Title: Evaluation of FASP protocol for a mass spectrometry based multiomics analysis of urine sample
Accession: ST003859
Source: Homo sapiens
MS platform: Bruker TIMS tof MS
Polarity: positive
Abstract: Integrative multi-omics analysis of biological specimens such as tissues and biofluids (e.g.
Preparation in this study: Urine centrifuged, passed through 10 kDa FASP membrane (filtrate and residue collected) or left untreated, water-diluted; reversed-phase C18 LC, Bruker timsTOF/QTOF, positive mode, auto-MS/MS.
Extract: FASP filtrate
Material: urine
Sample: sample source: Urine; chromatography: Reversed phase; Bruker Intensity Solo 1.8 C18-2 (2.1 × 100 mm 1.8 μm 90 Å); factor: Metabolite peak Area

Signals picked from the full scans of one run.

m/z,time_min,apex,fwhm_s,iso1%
86.095,6.96,9.4e3,10,-
130.370,6.96,8.8e3,7,-
46.065,6.96,5.1e3,14,-
582.133,6.96,2.9e3,9,-
265.488,6.96,2.8e3,6,-
832.278,6.96,2.2e3,8,39
793.329,6.96,2.1e3,6,42
567.169,6.97,5.2e3,9,30
322.161,6.97,4.0e3,5,18
202.083,6.97,3.8e3,8,-
114.065,6.97,2.5e3,10,-
289.135,7.00,6.1e3,4,32
279.166,7.00,3.8e3,4,24
311.117,7.00,3.5e3,5,25
270.070,7.00,3.4e3,10,-
498.088,7.00,2.0e3,5,37
271.124,7.00,1.8e3,6,-
466.139,7.00,1.8e3,5,38
318.223,7.01,4.7e3,5,23
482.117,7.01,3.4e3,5,31
497.082,7.01,1.8e3,5,-
302.192,7.02,3.8e3,5,-
309.176,7.02,2.8e3,4,-
317.166,7.02,2.6e3,5,30
177.161,7.02,2.1e3,3,-
395.150,7.02,2.0e3,4,-
328.207,7.03,9.1e3,17,25
640.277,7.03,4.6e3,5,51
55.017,7.03,3.8e3,6,-
52.026,7.03,2.5e3,6,-
389.211,7.03,2.4e3,5,-
227.080,7.03,2.1e3,6,-
626.262,7.04,6.4e3,4,37
330.113,7.04,5.9e3,6,-
359.118,7.04,2.4e3,6,-
460.276,7.04,2.0e3,5,-
459.154,7.04,1.8e3,5,-
399.123,7.05,9.3e3,5,23
421.105,7.05,8.9e3,6,29
162.052,7.05,7.3e3,6,-
